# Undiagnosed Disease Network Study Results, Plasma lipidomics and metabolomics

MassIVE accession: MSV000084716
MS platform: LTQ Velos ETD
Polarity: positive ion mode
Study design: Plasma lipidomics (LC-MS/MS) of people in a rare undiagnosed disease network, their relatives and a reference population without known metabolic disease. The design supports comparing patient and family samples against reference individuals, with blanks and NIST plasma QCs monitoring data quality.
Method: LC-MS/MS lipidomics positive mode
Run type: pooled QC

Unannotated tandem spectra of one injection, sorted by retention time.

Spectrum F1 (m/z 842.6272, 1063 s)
[464.346, 5] | [503.230, 6] | [600.350, 6] | [629.584, 9] | [630.504, 6] |
[657.509, 5] | [742.703, 5] | [756.467, 15] | [757.522, 9] | [782.520, 14] |
[783.409, 43] | [784.481, 100] | [798.338, 5] | [802.580, 5] | [804.541, 78] |
[805.606, 24] | [813.787, 6] | [824.406, 5]

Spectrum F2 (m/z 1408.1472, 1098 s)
[685.568, 4] | [686.466, 4] | [703.506, 95] | [704.484, 100] | [705.447, 17] |
[717.492, 3] | [718.505, 4] | [886.511, 56] | [887.532, 70] | [888.545, 13]

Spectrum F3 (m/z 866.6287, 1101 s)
[807.511, 17] | [808.538, 100] | [828.528, 6] | [848.632, 12]

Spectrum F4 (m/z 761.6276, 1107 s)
[183.991, 76] | [462.799, 16] | [478.383, 20] | [502.411, 20] | [520.602, 10] |
[523.064, 30] | [526.335, 21] | [578.590, 30] | [600.345, 11] | [620.578, 16] |
[633.999, 100] | [635.092, 14] | [637.527, 17] | [702.326, 82] | [703.556, 58] |
[719.723, 10] | [732.681, 28] | [743.508, 90]

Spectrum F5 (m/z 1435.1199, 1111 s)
[685.488, 3] | [703.493, 60] | [717.605, 3] | [732.492, 92] | [746.545, 10] |
[856.549, 2] | [915.531, 100]

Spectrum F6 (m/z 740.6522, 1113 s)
[184.029, 100] | [185.054, 27] | [186.002, 10] | [599.535, 6] | [710.758, 22] |
[711.612, 3] | [722.659, 18]

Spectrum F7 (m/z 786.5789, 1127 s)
[125.000, 5] | [184.074, 100] | [185.077, 38] | [186.078, 38] | [187.082, 7]

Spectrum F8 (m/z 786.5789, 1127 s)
[183.948, 100] | [184.948, 45] | [185.964, 38] | [186.933, 8] | [645.364, 9] |
[743.286, 9]

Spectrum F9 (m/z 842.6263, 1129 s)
[184.050, 2] | [783.548, 19] | [784.532, 100] | [804.544, 24] | [805.617, 5]

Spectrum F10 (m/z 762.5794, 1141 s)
[125.000, 4] | [184.074, 100] | [185.077, 41] | [186.078, 46] | [187.082, 10]

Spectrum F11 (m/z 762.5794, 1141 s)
[184.027, 100] | [185.043, 50] | [186.050, 49] | [187.006, 9]

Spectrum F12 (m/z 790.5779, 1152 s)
[184.099, 100] | [478.360, 6] | [480.445, 3] | [502.345, 9] | [504.449, 5] |
[550.331, 14] | [649.524, 47] | [650.404, 4] | [662.637, 13] | [731.521, 3]

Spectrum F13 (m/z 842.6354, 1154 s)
[184.011, 10] | [782.875, 5] | [783.513, 21] | [784.564, 100]

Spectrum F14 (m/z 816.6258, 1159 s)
[184.002, 100] | [502.331, 4] | [503.406, 3] | [504.284, 9] | [505.364, 5] |
[506.258, 4] | [515.801, 3] | [526.348, 4] | [550.269, 20] | [674.703, 13] |
[675.350, 7] | [676.028, 4] | [757.339, 8] | [758.509, 31] | [798.589, 3]

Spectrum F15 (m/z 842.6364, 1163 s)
[659.614, 10] | [782.960, 10] | [783.601, 60] | [784.560, 100] | [813.137, 2]

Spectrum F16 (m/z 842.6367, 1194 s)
[183.942, 11] | [265.245, 3] | [458.310, 3] | [504.252, 3] | [550.354, 2] |
[659.488, 3] | [701.135, 5] | [721.442, 2] | [766.431, 2] | [776.586, 3] |
[781.863, 4] | [782.520, 6] | [783.430, 87] | [784.465, 100] | [785.114, 3] |
[807.616, 2] | [822.577, 4] | [824.607, 4]

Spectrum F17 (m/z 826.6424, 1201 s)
[184.127, 19] | [462.400, 23] | [465.564, 7] | [506.257, 5] | [585.577, 4] |
[603.670, 16] | [628.682, 5] | [674.608, 5] | [766.698, 7] | [767.679, 64] |
[768.691, 100] | [781.791, 8] | [784.676, 6] | [790.649, 4] | [792.574, 8] |
[797.595, 4] | [808.365, 6] | [826.638, 9]

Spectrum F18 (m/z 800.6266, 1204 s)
[183.964, 91] | [184.972, 20] | [186.033, 9] | [385.227, 15] | [416.166, 48] |
[464.256, 20] | [490.368, 13] | [491.344, 4] | [611.569, 9] | [659.535, 4] |
[676.475, 5] | [741.395, 42] | [742.498, 100] | [756.528, 5] | [757.449, 11] |
[770.108, 8] | [771.256, 32] | [782.678, 7]

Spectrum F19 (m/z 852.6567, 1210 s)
[185.010, 8] | [464.421, 9] | [488.355, 5] | [541.080, 4] | [554.374, 8] |
[627.574, 4] | [669.572, 17] | [792.565, 14] | [793.613, 36] | [794.538, 100] |
[809.394, 7] | [815.083, 4] | [817.607, 12] | [821.529, 6] | [832.824, 12] |
[833.802, 7] | [834.644, 5] | [835.476, 6]

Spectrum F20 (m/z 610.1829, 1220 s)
[147.066, 4] | [149.045, 15] | [221.085, 31] | [225.043, 2] | [239.095, 9] |
[266.999, 10] | [281.051, 20] | [285.010, 21] | [299.062, 15] | [344.977, 4] |
[355.070, 100] | [400.985, 16] | [415.037, 10] | [418.996, 5] | [489.056, 3]

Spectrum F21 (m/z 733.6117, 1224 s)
[125.000, 2] | [184.073, 100] | [185.077, 26] | [186.078, 11]

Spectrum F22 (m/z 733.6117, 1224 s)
[184.021, 100] | [185.054, 31] | [186.047, 9] | [715.584, 17]

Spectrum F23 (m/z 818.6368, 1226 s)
[184.048, 23] | [758.413, 4] | [759.530, 23] | [760.597, 100]

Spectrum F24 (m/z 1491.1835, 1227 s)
[713.612, 2] | [731.551, 54] | [745.666, 3] | [760.528, 89] | [774.659, 8] |
[943.605, 100]

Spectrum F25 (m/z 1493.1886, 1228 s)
[713.780, 3] | [731.662, 35] | [732.594, 56] | [733.577, 25] | [760.543, 46] |
[761.576, 85] | [762.593, 46] | [774.634, 7] | [775.532, 9] | [776.644, 5] |
[886.711, 2] | [943.648, 36] | [944.605, 100] | [945.625, 63] | [1433.846, 2]

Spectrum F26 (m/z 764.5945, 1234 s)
[125.000, 5] | [184.074, 100] | [185.077, 43] | [186.078, 46] | [187.082, 11]

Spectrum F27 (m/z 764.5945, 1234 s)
[184.041, 100] | [185.027, 59] | [186.039, 45] | [187.017, 11] | [476.850, 2] |
[478.370, 3] | [577.545, 2] | [623.678, 6] | [637.052, 3] | [705.446, 2] |
[735.528, 2]

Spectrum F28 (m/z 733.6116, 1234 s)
[124.999, 3] | [184.073, 100] | [185.077, 28] | [186.078, 12]

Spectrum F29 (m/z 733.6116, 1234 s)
[183.992, 100] | [184.969, 32] | [186.065, 11] | [715.491, 18]

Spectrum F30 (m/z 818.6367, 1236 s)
[184.045, 31] | [506.554, 2] | [552.412, 7] | [676.657, 3] | [677.561, 3] |
[758.840, 3] | [759.597, 11] | [760.508, 100]

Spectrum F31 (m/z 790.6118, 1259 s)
[125.000, 3] | [184.074, 100] | [185.077, 41] | [186.078, 40] | [187.081, 9]

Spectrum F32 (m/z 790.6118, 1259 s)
[183.982, 100] | [184.995, 42] | [185.976, 37] | [186.945, 6] | [649.620, 3] |
[747.427, 4]

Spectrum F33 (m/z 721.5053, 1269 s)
[131.148, 4] | [184.074, 100] | [185.078, 10] | [235.734, 3] | [261.888, 3] |
[280.300, 14] | [281.302, 4] | [330.077, 4] | [404.002, 3] | [420.122, 3] |
[457.964, 4] | [492.477, 3] | [505.075, 4] | [653.118, 4]

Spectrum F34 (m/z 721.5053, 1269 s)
[166.037, 3] | [184.039, 100] | [185.178, 20] | [186.005, 4] | [280.309, 17] |
[281.282, 7] | [282.267, 4] | [283.116, 2] | [424.660, 5] | [480.314, 8] |
[549.381, 2] | [575.476, 3] | [580.531, 9] | [596.619, 6] | [597.519, 8] |
[601.663, 5] | [604.875, 7] | [703.737, 7]

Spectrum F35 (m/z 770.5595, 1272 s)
[184.030, 11] | [627.530, 9] | [628.567, 24] | [629.506, 100] | [711.479, 10]

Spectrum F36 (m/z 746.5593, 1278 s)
[183.991, 82] | [184.980, 12] | [603.518, 9] | [604.563, 17] | [605.480, 100] |
[727.645, 2] | [728.552, 9]

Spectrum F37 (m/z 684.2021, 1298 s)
[147.066, 8] | [149.045, 32] | [207.033, 9] | [221.085, 48] | [223.064, 7] |
[225.043, 27] | [239.095, 16] | [266.999, 8] | [281.051, 20] | [285.010, 20] |
[299.062, 13] | [341.018, 100] | [355.071, 72] | [359.029, 76] | [400.985, 17] |
[418.996, 5] | [429.089, 43] | [475.004, 8]

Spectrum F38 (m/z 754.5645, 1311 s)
[294.244, 3] | [295.211, 2] | [361.204, 17] | [362.205, 28] | [363.184, 17] |
[392.227, 70] | [393.206, 100] | [394.195, 56] | [613.489, 5] | [735.535, 6] |
[736.452, 32]

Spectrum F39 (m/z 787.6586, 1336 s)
[184.038, 100] | [185.006, 25] | [186.040, 9] | [769.618, 23]

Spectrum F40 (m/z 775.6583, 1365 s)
[184.016, 100] | [185.027, 29] | [186.018, 13] | [650.617, 4] | [651.616, 4] |
[756.542, 6] | [757.604, 19]

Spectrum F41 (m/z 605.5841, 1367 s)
[264.320, 6] | [265.291, 6] | [299.237, 77] | [300.301, 6] | [346.333, 80] |
[569.679, 5] | [570.514, 100] | [571.138, 3] | [575.565, 4] | [586.588, 4] |
[587.608, 17] | [588.565, 97]

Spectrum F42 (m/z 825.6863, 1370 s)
[184.029, 100] | [184.914, 4] | [642.710, 3] | [765.665, 8] | [766.600, 15] |
[795.452, 3] | [796.328, 6] | [807.687, 25]

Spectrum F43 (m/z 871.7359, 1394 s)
[538.673, 5] | [591.751, 12] | [633.496, 12] | [672.700, 6] | [688.540, 90] |
[689.574, 14] | [787.564, 11] | [795.773, 5] | [811.453, 19] | [812.777, 85] |
[813.613, 100] | [814.273, 10] | [825.568, 8] | [826.681, 9] | [835.626, 9] |
[852.721, 8] | [853.917, 23] | [862.822, 7]

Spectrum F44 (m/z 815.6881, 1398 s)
[183.977, 100] | [184.968, 24] | [185.993, 10] | [797.563, 26]

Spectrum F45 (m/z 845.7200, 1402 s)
[184.051, 100] | [185.049, 18] | [268.038, 54] | [520.837, 15] | [530.978, 39] |
[593.502, 17] | [607.324, 22] | [612.539, 15] | [630.493, 37] | [656.703, 19] |
[683.542, 16] | [761.368, 92] | [786.503, 31] | [815.900, 65] | [816.562, 90] |
[827.706, 89] | [836.189, 81] | [837.004, 85]

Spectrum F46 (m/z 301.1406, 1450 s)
[133.003, 6] | [159.148, 8] | [170.967, 9] | [179.100, 8] | [195.130, 2] |
[209.160, 6] | [239.135, 2] | [240.155, 100] | [241.287, 4] | [243.091, 6] |
[244.984, 15] | [255.233, 6] | [267.273, 2] | [272.274, 6] | [283.059, 18] |
[284.219, 14]

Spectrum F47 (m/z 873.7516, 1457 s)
[526.358, 15] | [592.634, 13] | [599.539, 13] | [600.611, 13] | [602.786, 14] |
[615.354, 50] | [635.230, 94] | [690.393, 57] | [796.135, 13] | [813.732, 37] |
[814.569, 58] | [815.672, 64] | [838.680, 15] | [844.469, 24] | [853.553, 13] |
[855.847, 100] | [856.689, 14] | [865.590, 18]

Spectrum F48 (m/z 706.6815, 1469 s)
[119.064, 12] | [148.989, 12] | [184.073, 61] | [264.268, 26] | [327.078, 19] |
[337.235, 28] | [422.998, 12] | [453.219, 40] | [454.225, 42] | [469.031, 11] |
[528.527, 11] | [550.197, 12] | [576.445, 16] | [579.364, 26] | [580.363, 100] |
[601.068, 12] | [656.893, 11] | [688.323, 15]

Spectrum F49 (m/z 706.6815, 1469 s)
[337.125, 9] | [383.327, 8] | [409.254, 15] | [411.395, 8] | [439.321, 10] |
[453.264, 10] | [454.245, 15] | [579.433, 33] | [580.413, 100] | [581.318, 18] |
[630.632, 59] | [646.643, 15] | [648.611, 58] | [670.474, 8] | [671.550, 11] |
[687.833, 14] | [688.677, 44] | [689.579, 32]

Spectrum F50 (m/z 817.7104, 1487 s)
[183.970, 100] | [184.939, 12] | [185.949, 4] | [739.509, 2] | [757.487, 7] |
[799.548, 26]

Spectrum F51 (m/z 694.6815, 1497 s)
[309.312, 6] | [311.168, 4] | [327.168, 3] | [395.292, 4] | [525.395, 3] |
[570.550, 4] | [618.031, 6] | [618.653, 20] | [634.396, 8] | [635.391, 4] |
[636.624, 26] | [638.524, 3] | [639.431, 3] | [658.468, 9] | [659.520, 11] |
[663.357, 3] | [676.525, 100] | [677.383, 23]

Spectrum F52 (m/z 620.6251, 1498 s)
[250.229, 11] | [251.255, 9] | [252.261, 3] | [264.260, 53] | [265.250, 58] |
[266.256, 16] | [282.248, 7] | [283.286, 6] | [284.267, 2] | [354.363, 5] |
[355.366, 5] | [589.613, 16] | [590.597, 12] | [601.584, 100] | [602.573, 82]

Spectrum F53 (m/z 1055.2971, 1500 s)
[147.066, 18] | [149.045, 92] | [221.084, 100] | [225.043, 64] | [239.096, 38] |
[266.999, 22] | [281.051, 94] | [282.051, 22] | [283.050, 20] | [285.010, 48] |
[299.062, 69] | [341.018, 55] | [342.020, 19] | [343.017, 20] | [355.070, 87] |
[356.071, 37] | [357.068, 34] | [359.029, 54]

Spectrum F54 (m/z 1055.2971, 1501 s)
[147.066, 20] | [149.045, 82] | [221.084, 96] | [222.085, 23] | [225.043, 56] |
[239.095, 29] | [281.051, 82] | [282.052, 25] | [285.010, 48] | [299.062, 73] |
[300.062, 25] | [341.018, 59] | [342.019, 26] | [355.071, 100] | [356.071, 45] |
[359.029, 55] | [360.029, 21] | [415.038, 36]

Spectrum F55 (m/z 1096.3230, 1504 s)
[815.865, 17] | [844.795, 11] | [869.546, 11] | [879.912, 11] | [954.870, 16] |
[965.788, 14] | [1012.221, 53] | [1035.586, 12] | [1037.074, 14] | [1037.982, 32] |
[1038.792, 25] | [1060.975, 14] | [1075.040, 30] | [1076.790, 19] | [1077.897, 24] |
[1078.972, 100] | [1079.858, 83] | [1089.156, 13]

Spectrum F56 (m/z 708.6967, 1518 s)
[341.373, 3] | [397.464, 3] | [409.416, 5] | [411.339, 10] | [435.261, 4] |
[549.568, 3] | [575.673, 5] | [588.186, 8] | [632.677, 100] | [645.585, 4] |
[647.403, 4] | [648.505, 4] | [650.668, 92] | [651.555, 6] | [672.715, 5] |
[673.789, 5] | [690.586, 23] | [691.504, 15]

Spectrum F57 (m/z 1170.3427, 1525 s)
[751.666, 13] | [764.529, 26] | [790.461, 10] | [835.859, 12] | [849.517, 12] |
[880.833, 16] | [887.700, 11] | [913.652, 11] | [1004.063, 29] | [1010.223, 20] |
[1082.032, 12] | [1095.894, 15] | [1107.645, 30] | [1109.860, 21] | [1134.998, 9] |
[1152.289, 100] | [1153.029, 36] | [1154.233, 10]

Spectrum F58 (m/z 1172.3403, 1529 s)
[559.096, 18] | [733.822, 16] | [778.647, 24] | [837.724, 34] | [838.590, 36] |
[919.697, 47] | [938.624, 16] | [1039.740, 28] | [1041.039, 23] | [1050.485, 36] |
[1058.125, 22] | [1061.778, 22] | [1073.443, 17] | [1111.780, 68] | [1112.764, 19] |
[1121.243, 26] | [1153.812, 100] | [1154.818, 100]

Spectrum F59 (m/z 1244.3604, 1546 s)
[783.743, 6] | [801.833, 7] | [895.905, 21] | [1108.559, 18] | [1113.061, 5] |
[1154.894, 6] | [1156.966, 7] | [1183.843, 15] | [1184.965, 7] | [1197.876, 6] |
[1198.896, 7] | [1200.643, 8] | [1202.917, 11] | [1212.881, 19] | [1213.843, 7] |
[1225.911, 100] | [1226.973, 73] | [1234.891, 7]

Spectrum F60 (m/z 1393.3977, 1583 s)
[597.519, 17] | [621.347, 29] | [697.287, 20] | [859.372, 100] | [1124.893, 35] |
[1151.024, 15] | [1248.690, 21] | [1280.110, 11] | [1305.573, 45] | [1308.532, 33] |
[1319.588, 46] | [1351.987, 19] | [1356.038, 20] | [1357.989, 43] | [1363.106, 16] |
[1367.184, 20] | [1375.372, 85] | [1376.155, 60]

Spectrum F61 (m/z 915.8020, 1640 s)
[575.517, 35] | [585.544, 21] | [599.554, 31] | [600.585, 22] | [611.413, 100] |
[612.466, 16] | [633.353, 52] | [634.427, 16] | [635.440, 61] | [636.601, 24] |
[645.454, 58] | [647.491, 53] | [659.507, 39] | [673.509, 20] | [855.406, 22] |
[896.957, 37] | [897.750, 54] | [898.687, 31]

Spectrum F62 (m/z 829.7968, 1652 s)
[95.046, 2] | [95.085, 5] | [109.102, 3] | [135.117, 3] | [180.802, 2] |
[224.213, 2] | [225.222, 12] | [249.316, 2] | [272.296, 9] | [305.099, 2] |
[330.251, 2] | [440.712, 2] | [516.664, 2] | [523.473, 41] | [560.267, 2] |
[570.548, 100] | [583.434, 2] | [626.016, 3]

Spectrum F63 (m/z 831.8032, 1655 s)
[523.458, 12] | [524.448, 35] | [525.428, 32] | [549.432, 8] | [570.527, 25] |
[571.518, 80] | [572.492, 100] | [575.442, 12] | [577.466, 4] | [603.500, 4] |
[813.708, 3] | [814.708, 9]

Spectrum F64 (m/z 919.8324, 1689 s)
[543.419, 25] | [551.546, 18] | [577.374, 57] | [579.694, 20] | [581.604, 23] |
[602.568, 36] | [603.639, 40] | [613.536, 51] | [621.558, 23] | [623.641, 33] |
[637.667, 44] | [649.622, 34] | [662.565, 34] | [894.705, 18] | [901.906, 95] |
[902.853, 35] | [903.944, 26] | [919.823, 100]

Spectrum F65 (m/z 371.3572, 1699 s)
[135.082, 38] | [147.050, 32] | [148.081, 33] | [161.141, 40] | [162.104, 41] |
[190.130, 34] | [204.173, 37] | [216.170, 56] | [230.209, 36] | [234.275, 33] |
[243.221, 57] | [244.233, 100] | [245.244, 40] | [258.265, 60] | [259.280, 48] |
[260.260, 77] | [274.275, 48] | [288.317, 57]

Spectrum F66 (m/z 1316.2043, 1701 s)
[585.283, 36] | [1094.208, 5] | [1136.687, 6] | [1184.021, 6] | [1226.372, 3] |
[1297.063, 18] | [1298.106, 100] | [1299.039, 18]

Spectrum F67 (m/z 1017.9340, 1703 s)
[243.209, 3] | [259.233, 2] | [287.256, 2] | [369.353, 100] | [493.465, 7] |
[565.521, 6] | [647.588, 28] | [649.596, 58] | [661.691, 2] | [687.641, 2] |
[729.652, 4] | [737.774, 3] | [741.801, 2]

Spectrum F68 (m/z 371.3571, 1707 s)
[136.067, 36] | [161.072, 40] | [162.135, 49] | [175.133, 34] | [176.148, 40] |
[204.177, 51] | [216.155, 50] | [230.202, 39] | [234.231, 50] | [243.223, 48] |
[244.220, 100] | [245.234, 48] | [258.246, 59] | [259.252, 51] | [260.262, 73] |
[261.243, 35] | [274.274, 50] | [288.312, 54]

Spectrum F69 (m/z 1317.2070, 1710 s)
[301.343, 4] | [561.538, 4] | [1032.012, 7] | [1061.639, 5] | [1131.019, 3] |
[1183.943, 4] | [1187.495, 6] | [1226.925, 5] | [1227.856, 7] | [1255.460, 13] |
[1265.967, 8] | [1282.155, 4] | [1289.727, 6] | [1299.017, 100] | [1300.076, 23] |
[1300.961, 3]

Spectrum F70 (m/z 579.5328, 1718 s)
[123.058, 22] | [137.073, 22] | [151.119, 14] | [165.126, 12] | [179.143, 6] |
[221.161, 11] | [239.187, 100] | [240.220, 16] | [247.264, 7] | [248.228, 7] |
[249.236, 15] | [265.250, 33] | [266.275, 30] | [267.242, 67] | [313.330, 6] |
[321.268, 5] | [322.257, 8] | [504.474, 5]

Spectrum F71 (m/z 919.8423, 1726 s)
[577.460, 7] | [578.457, 10] | [591.481, 17] | [592.497, 28] | [603.482, 20] |
[604.477, 30] | [605.503, 11] | [606.535, 19] | [617.509, 11] | [618.484, 26] |
[619.514, 47] | [620.485, 100] | [622.541, 8] | [631.520, 10] | [632.508, 24] |
[645.552, 11] | [646.584, 19] | [902.730, 26]

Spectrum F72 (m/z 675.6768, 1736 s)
[305.307, 90] | [306.321, 100] | [307.233, 39] | [369.306, 60] | [370.403, 5] |
[371.346, 7] | [615.510, 3] | [657.504, 14] | [658.593, 5]

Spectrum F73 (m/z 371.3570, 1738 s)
[136.073, 33] | [148.062, 34] | [161.105, 36] | [162.101, 38] | [190.149, 38] |
[204.197, 34] | [216.166, 42] | [230.209, 35] | [234.239, 38] | [243.286, 38] |
[244.219, 100] | [245.226, 34] | [258.245, 61] | [259.256, 45] | [260.254, 60] |
[261.250, 33] | [274.271, 44] | [288.264, 56]

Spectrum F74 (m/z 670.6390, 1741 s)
[179.152, 4] | [190.862, 8] | [303.264, 100] | [370.446, 82] | [371.351, 63] |
[408.489, 5] | [472.410, 6] | [474.346, 4] | [480.752, 4] | [483.424, 7] |
[555.231, 11] | [606.713, 9] | [613.148, 4] | [624.447, 4] | [625.458, 6] |
[635.259, 4] | [652.455, 37] | [653.623, 8]
